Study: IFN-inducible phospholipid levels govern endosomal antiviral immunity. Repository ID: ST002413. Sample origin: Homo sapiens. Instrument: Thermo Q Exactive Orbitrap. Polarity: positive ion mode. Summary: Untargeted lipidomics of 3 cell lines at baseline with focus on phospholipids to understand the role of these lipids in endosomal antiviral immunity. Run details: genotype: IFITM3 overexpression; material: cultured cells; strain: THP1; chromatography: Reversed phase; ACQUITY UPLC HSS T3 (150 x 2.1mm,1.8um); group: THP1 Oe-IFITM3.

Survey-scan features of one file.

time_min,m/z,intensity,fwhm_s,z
9.27,220.0335,2.1e4,69,-
9.27,172.1333,1.7e4,488,-
9.27,715.5086,1.6e4,7,-
9.27,138.0913,1.4e4,22,-
9.29,909.5437,1.2e5,5,1
9.29,277.2849,7.9e4,156,-
9.29,1006.6661,6.0e4,4,1
9.29,903.5311,5.0e4,4,1
9.29,161.0142,3.8e4,160,-
9.29,922.4986,3.3e4,4,-
9.29,198.0802,3.1e4,107,-
9.29,242.2841,2.9e4,39,-
9.29,254.9826,2.8e4,89,-
9.29,1041.7033,2.7e4,3,-
9.29,787.6032,2.6e4,45,-
9.29,699.5521,2.5e4,4,-
9.29,663.4810,2.1e4,5,-
9.29,152.1434,1.6e4,58,-
9.30,776.5439,1.1e5,15,-
9.30,694.4805,8.6e4,8,1
9.30,579.5344,6.4e4,4,-
9.30,719.5707,4.7e4,5,-
9.30,520.5085,4.2e4,4,-
9.30,773.5259,2.8e4,3,1
9.30,213.1597,1.8e4,54,-
9.30,716.4615,1.7e4,5,-
9.30,141.1853,1.2e4,10,-
9.32,505.4000,1.1e5,13,1
9.32,658.5262,4.0e4,6,1
9.32,548.4673,3.4e4,13,-
9.32,712.4915,2.6e4,14,-
9.32,306.2038,2.0e4,56,-
9.32,202.9736,1.7e4,24,-
9.32,183.0099,1.7e4,19,-
9.32,244.9540,1.6e4,6,-
9.32,184.1826,1.3e4,9,-
9.33,799.5452,1.5e5,5,1
9.33,920.6215,9.7e4,5,1
9.33,662.5116,9.5e4,9,1
9.33,469.3289,7.7e4,11,1
9.33,643.5654,7.4e4,4,-
9.33,724.5268,3.8e4,4,-
9.33,837.4978,2.5e4,10,-
9.33,155.1628,1.9e4,64,-
9.33,141.1459,1.6e4,70,-
9.33,172.1526,1.3e4,3,-
9.35,429.3726,3.1e5,5,1
9.35,631.5655,2.1e5,9,1
9.35,469.3652,1.1e5,3,1
9.35,875.5995,4.2e4,9,1
9.35,534.4517,4.1e4,14,-
9.35,217.1112,3.8e4,94,-
9.35,786.5633,3.2e4,4,-
9.35,238.0356,2.6e4,71,-
9.35,772.5221,1.6e4,5,-
9.35,263.0913,1.5e4,12,-
9.36,531.4076,3.0e5,5,1
9.36,814.5579,2.9e5,19,1
9.36,366.3729,1.8e5,5,-
9.36,909.6241,1.2e5,9,1
9.36,340.3573,1.0e5,5,-
9.36,553.3893,9.4e4,5,-
9.36,632.5282,7.9e4,3,-
9.36,914.5794,5.5e4,9,-
9.36,688.4911,5.0e4,12,1
9.36,798.5245,2.5e4,12,-
9.38,219.0299,2.3e5,174,-
9.38,664.5272,1.7e5,6,1
9.38,159.0188,9.5e4,171,-
9.38,891.5913,8.3e4,13,1
9.38,726.5412,8.3e4,7,1
9.38,427.3781,5.9e4,5,1
9.38,485.4310,3.6e4,5,-
9.38,686.5095,2.9e4,6,-
9.38,208.9907,2.2e4,60,-
9.38,401.3408,2.0e4,13,-
9.39,219.0047,6.0e4,76,-
9.39,887.5125,5.8e4,5,-
9.39,818.5082,4.8e4,5,-
9.39,1215.7679,4.7e4,4,-
9.39,715.5744,4.0e4,7,-
9.39,856.5835,3.2e4,9,-
9.39,218.1063,2.7e4,66,-
9.39,862.5485,1.9e4,16,-
9.39,279.1844,1.8e4,58,-
9.39,160.0968,1.5e4,60,-
9.39,398.9231,1.5e4,7,-
9.41,369.3362,3.1e5,4,1
9.41,852.6675,1.4e5,5,1
9.41,1210.8123,1.3e5,5,1
9.41,835.6408,1.2e5,7,1
9.41,564.4289,1.2e5,5,1
9.41,1251.8398,9.5e4,3,1
9.41,605.4553,6.6e4,4,-
9.41,873.4914,2.5e4,5,-
9.41,179.0477,2.4e4,68,-
9.41,169.1624,1.8e4,97,-
9.41,720.4954,1.4e5,5,1
9.41,838.6052,1.1e5,7,1
9.41,1237.8147,9.5e4,4,1
9.41,863.5126,9.4e4,6,1
9.41,857.6232,8.3e4,4,1
9.41,1263.8300,8.2e4,5,1
9.41,844.6139,5.4e4,4,1
9.41,794.5098,5.3e4,7,1
9.41,736.5840,4.5e4,7,1
9.41,569.3840,3.8e4,4,-
9.41,547.4029,2.4e4,17,-
9.41,818.5646,2.2e4,4,-
9.41,197.0220,1.8e4,68,-
9.41,258.1378,1.6e4,47,-
9.41,241.1224,1.5e4,17,-
9.44,884.6063,2.6e5,5,1
9.44,750.5416,1.6e5,12,1
9.44,688.5269,1.5e5,10,1
9.44,738.5417,7.3e4,10,1
9.44,369.3511,3.1e4,4,-
9.44,700.5261,2.7e4,23,-
9.44,742.4811,2.4e4,4,-
9.44,242.1749,1.7e4,71,-
9.44,748.5486,1.7e4,10,-
9.44,277.1688,1.6e4,35,-
9.44,812.5406,2.8e5,16,1
9.44,708.4961,2.7e5,8,1
9.44,828.5497,2.2e5,5,1
9.44,834.5238,5.4e4,13,1
9.44,777.5473,4.4e4,12,-
9.44,141.1431,4.3e4,42,-
9.44,730.4781,4.3e4,5,-
9.44,279.1478,3.8e4,79,-
9.44,812.6157,3.5e4,9,-
9.44,263.1702,3.4e4,91,-
9.44,824.5776,3.0e4,13,1
9.44,220.0276,3.0e4,121,-
9.44,673.5435,2.7e4,9,-
9.44,619.5661,2.6e4,4,-
9.44,841.5725,2.3e4,25,-
9.44,844.5259,2.1e4,7,-
9.44,140.9957,2.1e4,77,-
9.44,278.1274,2.0e4,32,-
9.46,715.5456,9.6e4,12,-
9.46,218.0099,8.3e4,167,-
9.46,516.4260,7.8e4,4,-
9.46,260.1168,6.6e4,88,-
9.46,889.5266,3.8e4,9,-
9.46,776.5859,3.6e4,5,-
9.46,238.0608,3.3e4,89,-
9.46,206.9918,3.2e4,67,-
9.46,260.1533,2.9e4,85,-
9.46,747.6083,1.8e4,10,-
9.46,762.5961,1.8e4,5,-
9.46,450.9367,1.7e4,91,-
9.46,138.0913,1.5e4,12,-
9.47,814.6055,2.2e5,8,1
9.47,760.4879,1.5e5,5,1
9.47,934.6359,6.8e4,5,-
9.47,851.5999,6.5e4,5,1
9.47,657.5817,5.5e4,5,-
9.47,591.5697,3.9e4,5,-
9.47,141.1327,3.9e4,20,-
9.47,765.0544,3.2e4,3,-
9.47,160.1695,3.2e4,77,-
9.47,217.0117,3.0e4,91,-
9.47,754.5651,2.4e4,4,-
9.47,735.5747,1.9e4,17,-
9.47,145.1335,1.6e4,12,-
9.49,761.6267,2.5e5,4,1
9.49,820.5164,1.2e5,6,1
9.49,1406.1408,1.2e5,3,1
9.49,802.6048,9.0e4,6,1
9.49,461.3620,6.5e4,11,1
9.49,801.5437,6.4e4,6,-
9.49,732.0345,6.0e4,4,-
9.49,819.5144,5.6e4,8,-
9.49,726.0591,5.4e4,4,-
9.49,1485.1374,5.0e4,3,-
9.49,723.0488,4.4e4,4,-
9.49,184.0694,4.2e4,5,-
9.49,704.5253,3.8e4,4,-
9.49,594.4851,3.6e4,7,-
9.49,788.5861,3.5e4,8,-
9.49,175.8912,3.4e4,4,-
9.49,1038.6912,3.1e4,3,-
9.49,1493.1247,2.5e4,3,-
9.49,783.5125,2.3e4,5,-
9.49,228.0215,2.3e4,33,-
9.49,142.1445,2.2e4,33,-
9.49,173.1285,2.0e4,110,-
9.49,276.9018,1.8e4,60,-
9.50,1409.0985,7.4e4,3,1
9.50,736.4880,5.5e4,5,1
9.50,727.0356,4.2e4,4,-
9.50,823.4828,4.0e4,5,1
9.50,528.4985,3.6e4,6,-
9.50,401.2805,3.2e4,4,-
9.50,391.7773,2.9e4,4,-
9.50,828.5093,2.9e4,11,-
9.50,132.1331,2.7e4,49,-
9.50,425.3621,2.5e4,8,-
9.50,185.0766,2.3e4,6,-
